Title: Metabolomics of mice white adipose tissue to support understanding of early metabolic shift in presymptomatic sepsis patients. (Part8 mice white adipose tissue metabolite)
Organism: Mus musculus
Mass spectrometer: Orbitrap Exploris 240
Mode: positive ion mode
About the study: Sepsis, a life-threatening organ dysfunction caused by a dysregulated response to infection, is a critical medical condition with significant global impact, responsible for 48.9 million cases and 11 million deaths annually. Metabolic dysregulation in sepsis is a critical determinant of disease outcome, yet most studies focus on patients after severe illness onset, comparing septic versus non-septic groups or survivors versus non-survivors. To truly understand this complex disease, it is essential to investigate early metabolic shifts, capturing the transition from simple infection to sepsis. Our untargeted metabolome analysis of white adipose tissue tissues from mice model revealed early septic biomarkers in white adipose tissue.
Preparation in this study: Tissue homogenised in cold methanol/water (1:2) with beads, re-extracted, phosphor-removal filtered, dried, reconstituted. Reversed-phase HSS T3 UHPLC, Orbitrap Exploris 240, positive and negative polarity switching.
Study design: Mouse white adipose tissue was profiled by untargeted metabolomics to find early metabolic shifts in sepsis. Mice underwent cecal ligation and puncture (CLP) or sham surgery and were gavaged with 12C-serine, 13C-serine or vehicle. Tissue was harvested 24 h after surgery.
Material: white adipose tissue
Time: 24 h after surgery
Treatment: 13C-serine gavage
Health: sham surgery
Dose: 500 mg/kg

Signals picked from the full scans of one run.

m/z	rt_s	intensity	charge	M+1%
368.193	303	7.6e4	-	-
114.091	304	3.5e5	-	-
310.176	304	2.6e5	1	15
442.770	305	1.2e5	-	-
417.246	305	1.0e5	-	-
307.122	305	4.9e5	-	-
245.100	305	4.3e5	1	11
284.099	307	4.0e5	-	-
199.180	307	3.8e5	1	11
152.057	307	3.6e5	-	-
200.165	307	1.1e5	-	-
306.081	307	8.0e4	-	-
246.206	307	2.7e5	-	-
130.159	307	7.3e4	-	-
484.828	307	6.6e4	-	-
271.075	308	3.7e5	1	12
144.066	308	2.5e5	-	-
141.055	308	2.3e5	-	-
325.089	308	2.0e5	-	-
203.139	308	1.6e5	-	-
320.134	308	1.4e5	-	-
204.087	308	1.3e5	-	-
173.078	309	3.6e5	-	-
168.123	309	2.9e5	-	-
133.086	309	2.8e5	-	-
187.144	309	1.7e5	-	-
348.070	309	1.6e5	-	-
281.150	310	7.2e4	-	-
202.071	310	1.2e5	-	-
451.250	310	9.4e4	2	43
224.053	310	9.3e4	-	-
150.969	311	5.1e5	-	-
217.118	311	2.1e5	-	-
293.113	311	9.4e4	-	-
83.049	311	8.0e4	-	-
485.359	312	4.6e5	-	-
88.076	312	3.6e5	-	-
236.128	312	3.1e5	1	15
184.060	312	2.7e5	-	-
303.071	312	2.3e5	-	-
275.075	312	1.5e5	-	-
271.092	312	1.4e5	-	-
127.039	312	7.0e4	-	-
99.044	312	7.6e5	-	-
115.075	312	1.7e5	-	-
254.161	312	1.4e5	-	-
71.049	312	1.3e5	-	-
244.191	313	7.9e5	1	13
283.140	314	7.1e4	-	-
189.123	315	2.1e5	-	-
378.133	315	8.8e4	-	-
160.076	315	6.8e5	1	11
152.057	315	5.0e5	-	-
183.113	315	1.7e5	-	-
216.196	315	1.4e5	-	-
69.034	315	1.3e5	-	-
177.102	315	8.2e4	-	-
150.969	316	5.6e5	-	-
268.104	316	1.1e5	-	-
212.103	316	7.7e4	-	-
165.031	317	2.8e5	1	7
260.160	317	7.8e4	-	-
462.269	317	5.8e5	2	50
285.156	317	4.4e5	-	-
199.108	317	2.6e5	-	-
131.070	318	1.3e5	-	-
224.122	318	1.2e5	-	-
240.144	318	1.2e5	-	-
149.081	318	8.7e4	-	-
132.102	319	1.2e5	-	-
72.081	319	1.0e5	-	-
217.155	320	1.9e5	-	-
367.150	320	1.7e5	-	-
323.039	320	2.9e5	-	-
133.050	320	2.0e5	-	-
122.096	320	1.0e5	-	-
362.086	321	1.2e5	-	-
129.066	321	9.4e4	-	-
129.055	321	6.9e4	-	-
290.160	322	4.7e5	1	14
276.181	322	9.1e4	-	-
250.144	323	3.0e5	1	17
220.146	323	2.9e5	-	-
190.107	323	1.8e5	-	-
172.097	323	1.3e5	-	-
222.143	323	8.5e4	-	-
227.103	323	8.2e4	-	-
150.055	324	2.3e5	-	-
101.060	324	2.1e5	-	-
148.039	324	1.9e5	-	-
151.061	324	1.8e5	-	-
276.108	324	1.6e5	1	12
182.081	324	7.8e4	-	-
397.172	324	7.8e4	-	-
199.108	325	2.5e5	-	-
398.221	325	1.7e5	-	-
314.850	325	7.6e4	-	-
76.039	326	4.3e5	-	-
146.081	326	3.3e5	-	-
629.859	326	1.3e5	-	-
285.156	326	1.1e5	-	-
260.160	326	8.2e4	-	-
128.071	326	7.7e4	-	-
231.134	327	3.8e5	-	-
167.082	327	1.1e5	-	-
213.123	327	6.9e4	-	-
298.115	327	5.1e5	-	-
136.062	327	3.1e5	-	-
166.072	327	3.0e5	-	-
391.201	327	1.1e5	-	-
239.175	327	6.7e4	-	-
138.128	328	6.3e5	1	8
144.138	328	2.1e5	-	-
100.112	328	1.2e5	-	-
127.039	329	1.4e5	-	-
239.149	329	2.6e5	-	-
256.175	329	1.9e5	-	-
252.159	330	7.6e5	1	14
172.097	331	2.8e5	-	-
119.959	331	1.8e5	-	-
291.064	331	1.6e5	-	-
439.241	331	1.1e5	-	-
175.036	331	6.8e4	-	-
601.273	331	6.9e5	2	72
612.263	331	6.6e5	2	70
596.295	331	6.4e5	-	-
600.771	331	5.7e5	-	-
175.134	331	5.2e5	-	-
628.233	331	5.1e5	2	50
801.361	331	5.0e5	-	-
611.761	331	4.7e5	-	-
687.334	331	4.4e5	2	49
138.093	331	4.2e5	-	-
558.341	331	4.0e5	-	-
479.763	331	3.6e5	-	-
664.172	331	3.5e5	1	29
109.092	331	3.5e5	-	-
611.262	331	3.1e5	-	-
974.488	331	3.0e5	-	-
595.288	331	2.9e5	-	-
423.167	331	2.4e5	-	-
113.087	331	2.3e5	-	-
129.128	331	2.3e5	-	-
792.874	331	2.2e5	-	-
446.182	331	2.1e5	-	-
773.394	331	1.9e5	2	109
315.064	331	1.9e5	-	-
674.238	331	1.8e5	-	-
447.189	331	1.8e5	-	-
400.178	331	1.7e5	-	-
110.098	331	1.6e5	-	-
258.089	331	1.5e5	-	-
136.081	331	1.5e5	-	-
108.086	331	1.2e5	-	-
437.161	331	1.1e5	-	-
169.097	331	1.1e5	-	-
112.081	331	1.0e5	-	-
212.092	331	9.8e4	-	-
184.061	331	9.7e4	-	-
972.481	331	9.5e4	-	-
82.071	331	8.7e4	-	-
340.220	331	8.6e4	-	-
385.213	331	8.4e4	-	-
272.066	331	7.6e4	-	-
278.057	331	6.7e4	-	-
195.112	332	2.3e5	-	-
172.124	332	2.2e5	-	-
155.097	332	1.4e5	-	-
273.055	332	1.1e5	-	-
391.996	332	9.7e4	-	-
868.342	332	7.4e4	-	-
265.079	333	5.0e5	1	19
297.145	333	4.6e5	-	-
182.092	333	4.5e5	-	-
199.108	333	3.8e5	-	-
567.877	333	2.6e5	-	-
359.240	333	2.2e5	-	-
296.043	333	9.1e4	-	-
209.102	333	5.9e5	-	-
170.045	333	3.1e5	-	-
163.096	333	1.6e5	-	-
124.039	333	1.5e5	-	-
233.150	333	1.1e5	-	-
346.223	333	1.1e5	-	-
265.196	333	7.1e4	-	-
80.049	334	6.6e5	-	-
188.068	334	3.1e5	-	-
100.076	334	2.7e5	-	-
149.060	334	2.4e5	-	-
131.049	334	1.6e5	-	-
231.084	334	1.4e5	-	-
191.091	334	1.0e5	-	-
187.094	334	1.0e5	-	-
103.054	334	8.8e4	-	-
188.092	335	3.5e5	-	-
208.133	335	2.6e5	1	12
266.011	335	2.1e5	-	-
184.170	335	1.4e5	-	-
158.081	335	3.1e5	-	-
140.071	335	1.6e5	-	-
